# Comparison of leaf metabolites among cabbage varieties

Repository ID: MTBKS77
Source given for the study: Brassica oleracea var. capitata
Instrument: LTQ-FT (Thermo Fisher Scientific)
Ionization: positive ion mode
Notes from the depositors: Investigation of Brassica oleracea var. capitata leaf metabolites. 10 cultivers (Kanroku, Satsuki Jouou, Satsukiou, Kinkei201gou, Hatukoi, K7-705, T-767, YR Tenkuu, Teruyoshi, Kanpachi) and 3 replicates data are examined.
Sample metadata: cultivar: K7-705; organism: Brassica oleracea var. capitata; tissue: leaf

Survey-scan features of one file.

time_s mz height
821 224.185 1.5e4
821 223.563 6.5e3
823 325.137 4.0e4
823 470.356 2.6e4
823 381.035 1.7e4
826 379.038 4.2e4
826 274.006 1.2e4
826 199.029 6.5e3
826 266.228 6.5e3
828 236.184 4.0e4
828 811.903 9.9e3
828 1119.647 9.2e3
830 222.037 7.6e3
830 223.559 7.2e3
832 551.351 2.3e4
834 249.206 1.8e4
834 539.615 8.0e3
834 640.286 7.1e3
837 224.185 1.8e4
837 269.812 1.0e4
840 195.087 8.1e3
840 612.289 7.2e3
842 266.232 4.2e4
842 274.006 9.3e3
842 834.909 6.7e3
844 1146.753 3.2e4
844 641.270 1.0e4
844 539.628 8.7e3
844 1121.730 6.9e3
846 381.035 2.0e4
846 819.414 1.2e4
846 810.453 6.6e3
848 378.039 2.9e4
848 551.853 1.4e4
848 294.263 1.1e4
848 165.058 1.0e4
850 198.185 1.3e4
850 210.116 9.8e3
853 324.207 1.2e4
853 308.000 1.0e4
853 252.217 7.1e3
856 541.281 1.4e4
856 382.029 1.3e4
856 1148.760 8.2e3
858 266.232 4.3e4
858 268.061 1.0e4
858 236.180 7.3e3
858 1104.704 6.3e3
860 391.284 1.2e4
860 469.347 7.9e3
862 337.160 2.1e4
862 551.351 1.8e4
862 199.029 1.1e4
864 236.184 2.9e4
864 324.207 1.5e4
864 834.407 7.3e3
864 506.184 6.3e3
867 380.234 1.7e4
867 382.029 1.6e4
871 308.144 3.5e4
871 810.938 1.4e4
872 811.376 1.7e4
872 223.560 1.2e4
874 163.091 2.5e4
874 1495.729 1.9e4
874 754.301 1.4e4
875 146.062 4.2e4
875 1124.679 3.7e4
875 146.062 3.0e4
875 1140.654 1.1e4
877 163.088 3.6e4
877 163.089 3.5e4
877 523.091 2.8e4
877 811.401 2.4e4
877 191.119 1.8e4
877 380.036 1.3e4
878 521.093 3.4e4
878 166.085 2.5e4
878 294.263 1.7e4
878 1102.621 7.4e3
880 249.206 2.2e4
882 207.110 2.4e4
882 166.087 1.8e4
882 1139.649 1.6e4
883 166.084 2.1e4
885 339.047 4.4e4
885 411.583 3.6e4
885 385.105 2.7e4
885 379.029 1.0e4
887 660.113 4.5e4
888 391.284 1.2e4
890 381.035 2.0e4
893 359.749 9.0e3
895 249.206 1.5e4
897 236.184 3.6e4
897 812.419 9.7e3
899 470.357 1.9e4
899 224.185 1.4e4
899 1121.731 1.0e4
901 380.236 8.1e3
903 235.183 2.9e4
903 294.264 1.6e4
906 236.184 4.6e4
906 442.194 2.9e4
906 610.296 9.8e3
906 810.453 8.4e3
908 224.185 1.5e4
908 469.348 7.0e3
908 207.159 7.0e3
910 811.440 8.8e3
910 1118.764 7.3e3
912 266.232 4.3e4
912 1125.683 1.1e4
914 354.076 2.6e4
914 382.029 1.7e4
914 191.121 1.1e4
916 610.274 1.8e4
916 1140.654 9.2e3
916 612.288 6.6e3
918 268.061 8.1e3
921 469.353 4.0e4
921 381.035 2.1e4
921 380.022 1.4e4
925 266.232 4.6e4
925 224.185 1.8e4
925 294.264 1.2e4
925 199.029 1.1e4
925 223.557 6.4e3
927 391.284 1.2e4
929 1148.759 9.0e3
931 541.281 1.2e4
931 324.207 9.4e3
934 236.184 4.1e4
934 198.185 1.4e4
937 379.043 6.8e3
941 551.351 2.2e4
941 1147.756 2.1e4
941 195.087 7.6e3
941 142.097 7.0e3
943 469.339 6.6e3
945 294.263 1.3e4
945 359.750 1.3e4
945 324.207 1.2e4
948 610.274 1.5e4
948 309.997 1.0e4
948 539.614 8.3e3
950 381.035 2.0e4
950 224.185 2.0e4
950 269.810 7.9e3
952 266.232 4.3e4
952 236.184 4.1e4
952 249.206 1.7e4
954 469.347 8.2e3
958 256.175 3.9e4
963 382.029 1.7e4
963 198.185 1.0e4
966 207.159 8.9e3
968 773.175 2.9e4
968 239.211 7.1e3
968 1104.705 6.8e3
968 274.006 6.7e3
968 1101.738 6.4e3
968 640.286 6.1e3
972 469.353 4.1e4
972 1146.753 3.3e4
972 252.217 8.7e3
972 1102.626 7.6e3
972 811.875 6.8e3
972 834.408 6.7e3
972 142.097 6.7e3
977 1113.292 2.7e4
977 224.185 2.1e4
977 391.284 1.0e4
977 269.814 7.4e3
977 611.276 6.1e3
977 282.279 6.1e3
979 298.097 2.2e4
981 359.752 8.2e3
981 217.040 6.1e3
983 612.288 7.5e3
985 382.029 1.6e4
985 223.564 6.8e3
988 198.185 1.5e4
988 324.206 1.4e4
988 199.029 1.2e4
988 834.909 9.0e3
991 381.035 2.3e4
991 495.113 6.6e3
994 249.206 1.7e4
994 198.185 1.6e4
996 963.376 3.3e4
996 987.462 2.0e4
996 372.125 1.1e4
996 372.120 8.0e3
996 223.562 7.0e3
998 425.065 2.1e4
998 195.087 7.4e3
1003 610.274 1.5e4
1003 294.264 1.2e4
1003 610.305 7.8e3
1005 198.185 1.2e4
1007 224.185 1.9e4
1007 818.396 7.1e3
1009 377.046 7.4e3
1011 309.997 1.2e4
1013 810.955 8.0e3
1016 294.264 1.1e4
1016 539.624 1.1e4
1016 359.752 8.1e3
1016 609.234 6.3e3
1018 551.351 2.2e4
1018 308.000 1.3e4
1018 812.420 7.7e3
1018 613.211 7.1e3
1020 300.201 2.6e4
1020 391.284 1.2e4
1020 1139.651 1.2e4
1020 199.029 1.1e4
1023 612.290 7.5e3
1026 205.096 3.4e4
1026 381.035 2.1e4
1026 205.095 2.0e4
1026 246.122 1.5e4
1026 607.264 1.4e4
1029 249.206 2.3e4
1029 205.098 1.5e4
1029 308.000 1.2e4
1031 235.183 3.0e4
1031 1058.346 1.1e4
1031 1118.764 9.0e3
1031 223.564 6.0e3
1033 369.108 4.0e4
1033 449.068 3.8e4
1033 369.102 3.0e4
1033 931.183 2.6e4
1033 817.172 2.4e4
1033 555.053 2.0e4
1033 483.106 1.9e4
1033 544.014 1.7e4
1033 1034.445 1.2e4
1033 267.236 8.8e3
1035 382.029 1.9e4
1039 223.562 7.6e3
1039 552.354 6.1e3
1041 378.039 3.2e4
1041 198.185 1.5e4
1041 236.180 7.5e3
1044 376.043 3.0e4
1048 308.000 1.4e4
1048 1104.706 8.2e3
1048 1148.756 7.0e3
1051 1101.735 6.7e3
1053 566.217 7.5e3
1055 612.289 7.9e3
1058 207.159 1.0e4
1058 539.612 8.5e3
1060 495.113 8.8e3
1062 249.206 1.4e4
1064 876.259 1.1e4
1066 381.035 2.3e4
1066 541.281 1.6e4
1066 198.185 1.2e4
1066 380.037 1.1e4
1066 610.296 1.0e4
1066 308.000 1.0e4
1066 1140.655 9.9e3
1066 819.415 8.9e3
1066 359.751 8.4e3
1068 1147.755 2.2e4
1068 224.185 2.0e4
1068 223.564 7.0e3
1071 376.042 3.2e4
1074 551.351 2.5e4
1074 469.339 6.4e3
1076 469.353 4.2e4
1076 294.264 1.3e4
1076 324.207 9.4e3
1078 531.170 1.8e4
1078 269.811 8.3e3
1085 294.263 1.1e4
1085 834.908 7.6e3
1085 640.285 7.1e3
1087 1146.752 3.1e4
1087 1148.760 7.3e3
1089 249.206 1.9e4
1089 142.097 6.9e3
1089 811.876 6.4e3
1091 198.185 1.2e4
1091 1139.652 1.0e4
1091 834.407 9.4e3
1093 381.035 2.4e4
1093 224.185 1.8e4
1093 391.284 1.0e4
1093 818.396 9.1e3
1093 810.954 6.7e3
1098 324.207 9.6e3
1098 657.265 6.7e3
1098 1118.764 6.7e3
1100 376.042 3.5e4
1100 223.563 7.9e3
1102 339.104 2.4e4
1102 382.029 1.7e4
1102 356.105 1.4e4
1104 610.273 1.5e4
1104 626.279 7.3e3
1106 199.031 7.1e3
1108 391.283 1.1e4
1108 324.207 1.0e4
1108 579.269 6.5e3
1110 406.164 1.5e4
1112 372.128 4.4e4
1112 355.099 3.0e4
1112 355.094 2.3e4
1114 294.264 1.2e4
1116 224.185 1.7e4
1116 249.206 1.7e4
1116 424.118 9.2e3
1118 609.318 7.0e3
1120 991.204 4.4e4
1120 1087.352 3.9e4
1120 381.035 2.2e4
1120 1049.450 1.8e4
1120 1495.738 1.2e4
1120 142.097 8.7e3
1120 1102.621 7.9e3
1122 380.037 1.3e4
1122 877.146 1.3e4
1127 198.185 1.4e4
1127 391.284 1.3e4
1129 377.046 7.8e3
1131 382.029 1.8e4
1131 359.752 1.0e4
1134 235.183 3.8e4
1134 378.039 3.7e4
1136 387.128 4.4e4
1136 369.118 3.9e4
1136 381.035 2.5e4
1136 811.901 9.6e3
1136 1118.765 8.0e3
1139 198.185 1.1e4
1139 834.408 7.3e3
1139 540.593 6.8e3
1139 493.117 6.1e3
1141 470.165 1.6e4
1141 609.219 6.5e3
1143 308.000 1.2e4
1143 626.279 7.7e3
1145 249.206 1.6e4
1145 324.207 1.2e4
1145 195.088 6.5e3
1148 224.185 1.9e4
1150 294.263 8.5e3
1152 476.228 2.4e4
1152 382.029 1.7e4
1152 309.997 1.3e4
1152 199.030 8.3e3
1152 207.159 7.4e3
1154 224.185 1.6e4
1154 308.000 1.3e4
1154 539.624 1.1e4
1156 294.264 1.4e4
1156 380.037 1.2e4
1158 1119.765 7.3e3
1158 611.214 6.8e3
1162 995.402 2.8e4
1162 457.092 2.8e4
1162 790.236 1.7e4
1162 142.097 9.2e3
1162 223.564 7.4e3
1162 640.286 6.5e3
1163 404.161 2.8e4
1163 1003.475 2.4e4
1163 409.110 1.6e4
1163 310.158 8.3e3
1165 381.035 2.9e4
1165 382.029 1.8e4
1165 404.226 1.7e4
1165 1118.764 7.7e3
1167 198.185 1.6e4
1167 495.114 8.8e3
1169 387.198 3.7e4
1169 217.040 6.8e3
1172 1146.752 2.8e4
1172 294.264 1.2e4
1175 610.273 1.7e4
1175 626.278 8.9e3
1179 819.414 9.7e3
1179 726.358 6.2e3
1183 249.206 1.9e4
1185 223.568 9.5e3
1188 382.029 1.6e4
1188 224.185 1.6e4
1188 199.029 1.3e4
1190 930.365 3.6e4
1190 339.118 3.2e4
1190 381.035 2.7e4
1194 1123.597 7.4e3
1198 278.045 6.9e3
1201 198.185 1.3e4
1201 834.909 6.5e3
